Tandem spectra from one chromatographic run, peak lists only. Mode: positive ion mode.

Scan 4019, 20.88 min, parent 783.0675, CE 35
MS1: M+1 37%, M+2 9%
(303.048, 999)
(277.061, 443)
(337.080, 343)
(463.051, 222)
(259.036, 100)
(275.135, 79)
(319.138, 69)
(765.022, 62)
(428.986, 56)
(285.059, 51)
(445.031, 45)
(331.060, 39)
(257.116, 38)
(272.990, 32)
(231.086, 29)
(247.054, 28)
(411.183, 27)
(290.915, 27)
(235.147, 25)
(329.053, 20)

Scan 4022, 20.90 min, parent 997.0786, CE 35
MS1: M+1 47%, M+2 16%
(491.054, 999)
(438.966, 839)
(383.069, 750)
(462.998, 427)
(337.077, 411)
(466.945, 372)
(484.973, 366)
(410.996, 311)
(339.117, 285)
(498.963, 260)
(303.020, 252)
(516.951, 199)
(367.049, 181)
(452.971, 166)
(491.997, 162)
(979.047, 161)
(439.974, 147)
(642.986, 142)
(456.976, 141)
(394.845, 122)
(481.115, 117)
(384.089, 115)

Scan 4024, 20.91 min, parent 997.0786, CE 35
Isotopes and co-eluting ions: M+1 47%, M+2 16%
(438.950, 999)
(491.030, 989)
(383.088, 783)
(484.975, 489)
(463.075, 462)
(337.054, 433)
(467.016, 433)
(498.969, 317)
(339.067, 313)
(410.880, 293)
(452.942, 259)
(303.097, 234)
(978.915, 232)
(517.069, 208)
(439.966, 190)
(492.144, 172)
(481.027, 154)
(456.935, 146)
(642.959, 143)
(367.029, 140)
(384.181, 120)
(393.047, 116)

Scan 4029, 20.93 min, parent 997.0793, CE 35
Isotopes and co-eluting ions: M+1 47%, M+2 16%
(491.053, 999)
(438.973, 952)
(383.081, 713)
(463.045, 454)
(337.004, 396)
(484.950, 384)
(466.928, 361)
(498.959, 346)
(339.083, 326)
(411.051, 246)
(452.999, 216)
(303.120, 211)
(978.882, 196)
(492.157, 174)
(456.896, 173)
(439.991, 165)
(517.001, 148)
(384.094, 145)
(367.094, 137)
(473.080, 129)
(480.885, 122)
(313.109, 115)

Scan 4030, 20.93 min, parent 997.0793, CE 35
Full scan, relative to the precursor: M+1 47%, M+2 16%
(491.025, 999)
(438.911, 958)
(383.043, 808)
(484.996, 523)
(337.030, 454)
(463.057, 446)
(466.926, 350)
(339.066, 315)
(498.969, 298)
(410.938, 271)
(492.041, 253)
(517.006, 243)
(303.129, 236)
(978.804, 235)
(452.941, 205)
(440.014, 204)
(384.011, 177)
(480.922, 173)
(367.120, 152)
(456.862, 137)
(420.999, 134)
(642.958, 132)

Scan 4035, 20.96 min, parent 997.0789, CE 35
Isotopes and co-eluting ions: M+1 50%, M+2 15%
(491.039, 999)
(438.951, 927)
(383.054, 691)
(484.957, 451)
(463.096, 421)
(337.039, 380)
(466.973, 351)
(339.074, 301)
(411.011, 238)
(498.964, 236)
(978.788, 220)
(303.038, 209)
(492.158, 198)
(517.020, 195)
(452.927, 177)
(439.971, 159)
(456.967, 150)
(367.098, 143)
(481.082, 140)
(642.940, 134)
(329.114, 117)
(393.072, 110)

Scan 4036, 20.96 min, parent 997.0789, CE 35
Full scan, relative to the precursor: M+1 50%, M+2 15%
(491.016, 999)
(438.972, 749)
(383.007, 628)
(484.938, 406)
(466.960, 373)
(337.088, 368)
(463.020, 340)
(339.133, 266)
(303.018, 234)
(978.840, 213)
(498.916, 203)
(492.056, 200)
(410.970, 195)
(452.975, 181)
(516.969, 154)
(439.987, 147)
(642.978, 133)
(367.120, 110)
(473.087, 108)
(456.984, 107)
(481.089, 102)
(365.021, 99)

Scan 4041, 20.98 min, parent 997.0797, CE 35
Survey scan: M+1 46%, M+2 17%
(491.013, 999)
(438.909, 843)
(383.105, 676)
(337.047, 378)
(484.937, 375)
(463.083, 339)
(466.896, 324)
(339.051, 304)
(498.971, 270)
(410.966, 241)
(978.924, 222)
(303.073, 206)
(492.166, 177)
(453.047, 175)
(367.038, 173)
(516.963, 168)
(439.952, 128)
(473.045, 114)
(457.073, 113)
(643.014, 112)
(329.055, 111)
(310.979, 107)

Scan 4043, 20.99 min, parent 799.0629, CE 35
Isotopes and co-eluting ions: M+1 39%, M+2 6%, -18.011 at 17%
(337.001, 999)
(319.007, 114)
(780.951, 101)
(463.112, 78)
(273.073, 59)
(444.984, 51)
(274.964, 44)
(235.040, 43)
(245.120, 39)
(301.005, 32)
(762.895, 31)
(247.058, 30)

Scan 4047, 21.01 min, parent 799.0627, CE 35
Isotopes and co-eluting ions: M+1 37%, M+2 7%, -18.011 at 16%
(337.041, 999)
(319.023, 111)
(338.113, 105)
(780.959, 84)
(463.133, 79)
(272.970, 46)
(235.066, 41)
(444.940, 39)
(247.047, 38)
(245.123, 36)
(275.125, 31)
(301.050, 25)
(782.084, 24)
(426.997, 22)
(291.119, 21)
(762.843, 20)

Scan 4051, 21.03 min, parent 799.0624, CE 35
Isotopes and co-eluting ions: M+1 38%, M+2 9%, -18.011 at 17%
(337.057, 999)
(318.997, 119)
(338.062, 96)
(780.992, 86)
(463.020, 63)
(272.970, 59)
(445.079, 46)
(245.143, 40)
(235.072, 37)
(275.092, 32)
(247.131, 27)
(301.098, 25)
(762.948, 24)
(782.085, 22)
(263.095, 20)
(291.015, 20)

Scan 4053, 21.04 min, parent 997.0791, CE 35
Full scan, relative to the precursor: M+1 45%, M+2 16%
(491.048, 999)
(438.984, 799)
(383.073, 697)
(466.890, 386)
(484.948, 381)
(337.035, 366)
(463.018, 323)
(339.039, 262)
(978.840, 261)
(517.014, 250)
(411.099, 247)
(303.101, 233)
(498.917, 213)
(452.982, 190)
(492.056, 181)
(439.993, 149)
(642.975, 148)
(367.187, 144)
(313.026, 136)
(302.098, 126)
(473.085, 123)
(440.949, 106)

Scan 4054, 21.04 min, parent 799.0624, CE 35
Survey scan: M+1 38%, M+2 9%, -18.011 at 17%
(337.005, 999)
(338.024, 718)
(781.948, 214)
(318.975, 135)
(320.187, 121)
(464.204, 94)
(463.164, 77)
(273.052, 56)
(764.046, 54)
(245.071, 51)
(446.129, 51)
(235.059, 48)
(275.047, 46)
(276.089, 37)
(274.089, 36)
(445.112, 36)
(301.045, 33)
(247.132, 31)
(302.040, 24)
(263.049, 24)
(291.108, 23)

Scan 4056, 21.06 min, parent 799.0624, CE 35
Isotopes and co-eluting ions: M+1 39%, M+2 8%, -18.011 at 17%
(337.018, 999)
(338.094, 113)
(319.065, 109)
(463.018, 78)
(780.951, 75)
(272.964, 52)
(275.062, 41)
(235.166, 41)
(444.947, 36)
(245.082, 35)
(247.146, 34)
(300.993, 26)
(782.101, 25)
(762.928, 23)

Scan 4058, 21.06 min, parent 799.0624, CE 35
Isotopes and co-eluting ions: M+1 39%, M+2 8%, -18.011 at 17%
(337.039, 999)
(338.013, 142)
(318.995, 118)
(780.991, 91)
(463.075, 75)
(273.023, 58)
(275.065, 50)
(445.035, 45)
(235.043, 43)
(245.040, 43)
(247.098, 35)
(782.002, 30)
(339.092, 28)
(301.021, 26)
(291.034, 22)
(763.008, 21)

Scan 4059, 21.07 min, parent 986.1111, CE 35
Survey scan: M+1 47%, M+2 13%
(798.948, 999)
(780.964, 53)
(337.083, 32)

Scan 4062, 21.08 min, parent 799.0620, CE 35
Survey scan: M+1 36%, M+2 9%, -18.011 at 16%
(337.048, 999)
(318.999, 98)
(338.057, 96)
(463.024, 85)
(780.875, 84)
(273.063, 49)
(444.996, 46)
(245.108, 39)
(275.050, 37)
(235.030, 35)
(782.036, 32)
(762.801, 31)
(291.045, 29)
(301.064, 25)
(247.118, 23)

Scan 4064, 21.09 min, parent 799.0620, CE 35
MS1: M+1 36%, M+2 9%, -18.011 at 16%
(337.062, 999)
(338.053, 129)
(319.022, 100)
(780.939, 70)
(463.007, 69)
(273.032, 58)
(245.063, 42)
(275.081, 41)
(445.030, 39)
(235.147, 32)
(782.015, 30)
(301.031, 29)
(762.909, 29)
(247.046, 25)
(291.070, 22)
(263.027, 20)

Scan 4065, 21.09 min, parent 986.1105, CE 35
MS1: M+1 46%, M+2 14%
(798.928, 999)
(781.030, 54)
(337.053, 27)

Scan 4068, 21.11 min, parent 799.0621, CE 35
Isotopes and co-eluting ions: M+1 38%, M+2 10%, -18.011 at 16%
(337.040, 999)
(780.983, 111)
(338.004, 110)
(318.991, 103)
(463.062, 81)
(273.178, 59)
(275.090, 42)
(245.065, 40)
(235.031, 35)
(445.055, 35)
(301.055, 25)
(762.966, 20)

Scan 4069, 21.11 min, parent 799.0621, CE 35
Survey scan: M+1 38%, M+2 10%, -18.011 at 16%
(337.058, 999)
(338.027, 139)
(319.024, 108)
(780.958, 90)
(462.996, 70)
(272.985, 52)
(275.107, 43)
(245.034, 42)
(235.101, 39)
(445.020, 36)
(247.071, 29)
(301.108, 28)
(782.027, 27)
(762.999, 23)

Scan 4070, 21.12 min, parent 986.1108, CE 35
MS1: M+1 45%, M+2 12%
(798.923, 999)
(780.890, 47)
(337.133, 26)

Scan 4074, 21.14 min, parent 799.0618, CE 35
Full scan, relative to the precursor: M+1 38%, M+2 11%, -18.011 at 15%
(337.019, 999)
(338.134, 112)
(319.039, 110)
(780.991, 90)
(463.070, 68)
(273.071, 63)
(444.963, 42)
(275.104, 40)
(235.087, 35)
(245.032, 33)
(247.117, 31)
(301.096, 30)
(782.050, 27)
(762.990, 23)

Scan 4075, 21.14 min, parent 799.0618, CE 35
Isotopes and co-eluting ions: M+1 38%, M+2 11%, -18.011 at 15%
(337.026, 999)
(338.063, 108)
(780.913, 101)
(319.008, 90)
(463.019, 64)
(273.111, 45)
(245.020, 41)
(275.033, 40)
(235.031, 37)
(444.956, 37)
(781.911, 33)
(762.914, 24)
(301.143, 24)
(290.992, 21)
(263.101, 20)

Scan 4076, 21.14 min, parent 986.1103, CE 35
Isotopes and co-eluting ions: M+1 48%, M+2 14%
(798.952, 999)
(780.958, 57)
(337.071, 36)
(799.927, 22)

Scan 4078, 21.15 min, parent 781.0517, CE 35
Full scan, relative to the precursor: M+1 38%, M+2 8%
(337.074, 999)
(319.090, 288)
(445.083, 197)
(273.060, 102)
(245.045, 75)
(235.162, 69)
(301.079, 58)
(247.093, 43)
(275.042, 39)
(463.083, 34)
(291.077, 30)
(763.059, 30)
(262.970, 28)
(427.066, 27)

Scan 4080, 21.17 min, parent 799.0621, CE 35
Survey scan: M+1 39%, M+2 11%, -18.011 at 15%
(337.045, 999)
(338.137, 115)
(319.037, 107)
(780.950, 92)
(463.031, 69)
(272.996, 57)
(275.124, 43)
(245.045, 42)
(235.102, 35)
(445.090, 35)
(301.099, 29)
(762.955, 27)
(247.126, 27)
(781.965, 25)
(291.062, 22)

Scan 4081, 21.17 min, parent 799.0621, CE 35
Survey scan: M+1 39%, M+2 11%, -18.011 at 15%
(337.017, 999)
(338.043, 131)
(319.027, 115)
(780.865, 86)
(463.071, 62)
(275.015, 46)
(273.040, 45)
(245.141, 38)
(445.022, 35)
(235.093, 33)
(301.034, 31)
(781.908, 30)
(247.130, 23)
(762.960, 23)

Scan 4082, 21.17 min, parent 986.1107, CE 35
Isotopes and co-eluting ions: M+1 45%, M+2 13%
(798.982, 999)
(781.000, 52)
(337.083, 31)

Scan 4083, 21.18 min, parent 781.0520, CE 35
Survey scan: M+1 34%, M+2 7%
(337.019, 999)
(318.998, 226)
(445.072, 130)
(338.029, 113)
(273.122, 71)
(245.008, 65)
(235.052, 57)
(301.008, 42)
(762.773, 31)
(291.005, 28)
(275.124, 28)
(320.071, 27)
(247.021, 23)
(263.074, 22)

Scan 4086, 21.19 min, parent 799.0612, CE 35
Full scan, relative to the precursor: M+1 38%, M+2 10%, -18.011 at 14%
(337.036, 999)
(338.144, 112)
(319.035, 94)
(780.984, 76)
(463.012, 75)
(273.146, 49)
(275.037, 41)
(245.046, 37)
(444.981, 31)
(235.094, 29)
(247.139, 28)
(301.086, 25)
(781.913, 22)
(762.980, 22)
(291.081, 22)

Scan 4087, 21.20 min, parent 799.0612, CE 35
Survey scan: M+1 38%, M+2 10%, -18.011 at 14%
(337.064, 999)
(338.025, 126)
(319.033, 110)
(780.962, 87)
(462.998, 68)
(273.044, 52)
(275.130, 42)
(235.084, 37)
(445.063, 37)
(245.103, 36)
(781.998, 31)
(247.121, 27)
(291.063, 27)
(339.118, 25)
(301.076, 24)
(762.835, 23)

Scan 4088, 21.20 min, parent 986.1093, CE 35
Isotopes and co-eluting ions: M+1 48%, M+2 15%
(798.920, 999)
(780.995, 43)
(337.102, 31)

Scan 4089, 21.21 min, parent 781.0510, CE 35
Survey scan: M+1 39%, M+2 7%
(337.041, 999)
(319.032, 222)
(445.054, 140)
(338.152, 103)
(245.124, 80)
(273.031, 65)
(235.093, 58)
(301.141, 47)
(247.082, 35)
(275.136, 33)
(762.932, 32)
(291.108, 30)
(320.112, 28)
(262.994, 23)
(446.161, 20)

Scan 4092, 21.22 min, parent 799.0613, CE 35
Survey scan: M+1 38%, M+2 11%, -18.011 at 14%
(337.000, 999)
(319.092, 116)
(338.030, 114)
(780.971, 105)
(463.090, 77)
(273.069, 52)
(274.981, 48)
(445.013, 41)
(245.090, 39)
(782.004, 37)
(235.028, 36)
(301.091, 29)
(762.910, 25)
(263.249, 20)
(303.197, 20)

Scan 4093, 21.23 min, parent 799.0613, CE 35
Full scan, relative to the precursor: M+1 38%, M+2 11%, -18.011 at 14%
(337.063, 999)
(338.081, 133)
(781.029, 105)
(319.018, 101)
(463.016, 70)
(273.061, 45)
(445.044, 38)
(245.110, 38)
(275.159, 37)
(301.078, 30)
(247.053, 29)
(235.121, 29)
(782.071, 27)
(762.988, 20)

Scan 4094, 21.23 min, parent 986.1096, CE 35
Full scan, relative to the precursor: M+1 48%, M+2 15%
(798.936, 999)
(780.936, 48)
(337.076, 28)

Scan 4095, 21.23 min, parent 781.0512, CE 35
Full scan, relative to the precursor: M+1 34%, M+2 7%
(337.050, 999)
(319.062, 234)
(445.080, 138)
(338.071, 104)
(273.002, 74)
(245.104, 64)
(235.063, 60)
(300.979, 43)
(275.135, 40)
(763.001, 38)
(320.112, 29)
(291.044, 28)
(463.182, 28)
(246.986, 26)
(446.105, 24)
(219.096, 20)

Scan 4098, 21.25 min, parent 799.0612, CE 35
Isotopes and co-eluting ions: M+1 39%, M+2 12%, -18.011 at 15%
(337.017, 999)
(319.103, 112)
(780.897, 104)
(338.066, 100)
(463.022, 57)
(273.047, 53)
(445.024, 40)
(235.109, 38)
(275.107, 37)
(245.121, 36)
(300.969, 32)
(782.002, 27)
(247.042, 25)
(291.017, 23)

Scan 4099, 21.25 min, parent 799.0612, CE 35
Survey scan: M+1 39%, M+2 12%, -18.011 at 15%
(337.054, 999)
(338.036, 145)
(318.994, 112)
(780.931, 92)
(463.105, 61)
(273.034, 50)
(275.158, 45)
(445.120, 43)
(245.126, 38)
(235.122, 35)
(301.018, 31)
(762.854, 28)
(782.066, 25)

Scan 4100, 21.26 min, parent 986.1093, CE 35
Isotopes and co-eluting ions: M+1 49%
(798.946, 999)
(780.932, 57)
(800.055, 34)
(337.089, 23)

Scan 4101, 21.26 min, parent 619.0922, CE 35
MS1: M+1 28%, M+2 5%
(237.041, 999)
(448.945, 839)
(279.057, 306)
(261.115, 218)
(191.020, 131)
(209.030, 69)
(213.100, 63)
(430.938, 62)
(297.100, 58)
(233.155, 45)
(450.043, 27)
(219.156, 25)
(600.852, 24)
(466.773, 20)

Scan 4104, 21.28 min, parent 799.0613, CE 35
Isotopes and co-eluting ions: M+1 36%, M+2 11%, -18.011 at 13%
(337.057, 999)
(319.070, 108)
(338.033, 107)
(780.893, 95)
(463.016, 61)
(273.027, 48)
(275.132, 43)
(445.011, 37)
(245.052, 36)
(781.879, 31)
(301.137, 31)
(235.109, 29)
(762.971, 28)
(247.176, 27)

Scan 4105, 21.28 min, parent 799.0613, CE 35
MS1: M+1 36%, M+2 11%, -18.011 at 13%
(337.055, 999)
(338.039, 121)
(319.062, 101)
(781.005, 100)
(463.077, 69)
(273.090, 58)
(275.106, 45)
(245.043, 43)
(444.975, 38)
(235.029, 35)
(301.015, 29)
(782.007, 27)
(247.061, 27)
(339.099, 25)

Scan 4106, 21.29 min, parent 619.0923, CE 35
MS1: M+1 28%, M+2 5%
(237.061, 999)
(448.924, 833)
(279.006, 318)
(261.038, 237)
(191.014, 120)
(209.135, 68)
(430.961, 66)
(296.999, 63)
(233.050, 43)
(213.004, 38)
(219.121, 32)
(243.138, 23)
(450.101, 22)

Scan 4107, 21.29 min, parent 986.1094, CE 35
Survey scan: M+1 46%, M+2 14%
(798.910, 999)
(781.102, 48)
(799.895, 32)
(337.070, 27)

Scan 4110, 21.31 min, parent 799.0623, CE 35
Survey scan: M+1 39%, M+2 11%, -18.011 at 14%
(337.008, 999)
(319.121, 94)
(780.977, 94)
(338.091, 91)
(462.983, 68)
(273.063, 59)
(445.048, 39)
(275.003, 39)
(301.026, 36)
(245.042, 35)
(782.057, 29)
(235.072, 25)
(762.845, 23)
(247.133, 21)

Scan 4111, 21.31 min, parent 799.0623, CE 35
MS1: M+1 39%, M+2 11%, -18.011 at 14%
(337.059, 999)
(338.059, 133)
(319.054, 94)
(780.950, 88)
(463.008, 55)
(273.050, 50)
(275.088, 37)
(245.059, 36)
(444.965, 35)
(235.005, 32)
(301.061, 28)
(762.876, 24)
(782.054, 23)

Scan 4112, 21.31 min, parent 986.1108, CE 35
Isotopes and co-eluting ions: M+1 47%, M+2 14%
(798.961, 999)
(780.982, 48)
(337.105, 27)
(800.069, 23)

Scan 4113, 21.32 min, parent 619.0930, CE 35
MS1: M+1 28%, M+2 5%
(237.088, 999)
(448.962, 810)
(279.032, 317)
(261.067, 206)
(191.065, 109)
(430.988, 67)
(296.980, 58)
(209.177, 53)
(213.044, 49)
(219.123, 25)
(233.172, 22)

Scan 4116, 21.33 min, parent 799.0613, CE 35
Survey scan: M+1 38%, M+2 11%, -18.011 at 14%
(337.032, 999)
(338.082, 114)
(319.112, 112)
(780.998, 96)
(463.083, 53)
(273.010, 46)
(275.056, 44)
(245.070, 37)
(301.140, 35)
(445.039, 34)
(781.919, 27)
(235.101, 25)
(247.114, 24)
(763.013, 22)

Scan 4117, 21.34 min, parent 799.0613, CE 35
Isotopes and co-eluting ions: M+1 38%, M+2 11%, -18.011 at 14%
(337.024, 999)
(337.992, 133)
(781.041, 98)
(318.969, 87)
(463.042, 71)
(272.961, 55)
(275.109, 46)
(445.068, 41)
(245.102, 36)
(301.101, 31)
(235.072, 30)
(247.047, 27)
(762.996, 26)
(782.052, 25)
(263.080, 22)

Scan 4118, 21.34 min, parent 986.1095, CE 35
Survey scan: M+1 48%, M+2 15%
(798.981, 999)
(781.022, 47)
(337.156, 26)

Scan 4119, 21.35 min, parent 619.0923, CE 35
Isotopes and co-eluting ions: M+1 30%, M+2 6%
(237.072, 999)
(449.005, 837)
(278.941, 290)
(261.080, 203)
(191.023, 132)
(430.947, 63)
(297.064, 61)
(209.139, 50)
(212.979, 42)
(601.125, 37)
(450.019, 33)
(233.123, 30)
(219.128, 24)

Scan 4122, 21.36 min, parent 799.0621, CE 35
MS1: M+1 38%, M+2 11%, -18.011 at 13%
(337.070, 999)
(338.014, 120)
(319.009, 103)
(780.937, 90)
(463.043, 71)
(273.102, 48)
(275.083, 39)
(445.035, 39)
(245.106, 36)
(782.051, 36)
(235.060, 33)
(301.019, 33)
(247.107, 25)
(762.843, 23)

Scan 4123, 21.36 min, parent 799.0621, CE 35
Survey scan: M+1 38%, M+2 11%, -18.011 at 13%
(337.063, 999)
(338.032, 146)
(319.072, 112)
(780.947, 97)
(273.024, 61)
(463.030, 57)
(275.065, 49)
(445.012, 46)
(244.982, 42)
(781.946, 33)
(301.084, 30)
(234.980, 27)
(247.151, 24)

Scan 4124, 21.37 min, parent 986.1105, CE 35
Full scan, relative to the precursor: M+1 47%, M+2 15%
(798.962, 999)
(780.999, 48)
(337.073, 33)

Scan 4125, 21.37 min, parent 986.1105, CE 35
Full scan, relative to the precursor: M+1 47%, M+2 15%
(798.991, 999)
(799.987, 231)
(781.002, 42)

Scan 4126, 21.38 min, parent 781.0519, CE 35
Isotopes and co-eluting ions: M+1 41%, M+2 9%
(337.032, 999)
(319.036, 264)
(445.033, 153)
(273.058, 96)
(245.089, 80)
(235.050, 67)
(275.125, 54)
(301.101, 46)
(762.947, 42)
(247.123, 38)
(291.123, 34)
(263.218, 24)
(426.952, 23)
(463.129, 23)

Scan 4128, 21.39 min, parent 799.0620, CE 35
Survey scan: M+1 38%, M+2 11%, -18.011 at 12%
(337.025, 999)
(338.074, 106)
(319.025, 106)
(780.919, 91)
(463.043, 63)
(273.022, 53)
(445.025, 39)
(275.145, 36)
(245.063, 35)
(235.091, 33)
(781.995, 32)
(300.997, 30)
(247.137, 25)
(291.106, 22)

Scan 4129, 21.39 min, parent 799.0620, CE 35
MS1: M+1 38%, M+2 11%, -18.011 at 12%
(337.004, 999)
(338.045, 123)
(319.000, 103)
(780.964, 87)
(463.068, 62)
(273.033, 51)
(275.033, 42)
(245.078, 34)
(444.962, 32)
(235.115, 31)
(301.078, 28)
(781.958, 26)
(762.881, 26)
(247.162, 24)
(339.079, 22)
(291.038, 21)
(263.100, 20)

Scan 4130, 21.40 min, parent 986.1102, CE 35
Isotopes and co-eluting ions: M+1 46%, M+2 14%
(798.921, 999)
(780.936, 50)
(337.097, 25)

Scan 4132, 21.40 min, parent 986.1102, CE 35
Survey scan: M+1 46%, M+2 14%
(800.084, 999)
(799.131, 240)
(782.070, 53)
(337.089, 46)
(338.111, 31)

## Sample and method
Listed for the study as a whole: Jatropha curcas, blank sample
Acquired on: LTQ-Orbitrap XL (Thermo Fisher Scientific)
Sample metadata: dev stage: stage 2; tissue: fruit; organism: Jatropha curcas; isolate: KDRI2022_SE15_JC0002
Project: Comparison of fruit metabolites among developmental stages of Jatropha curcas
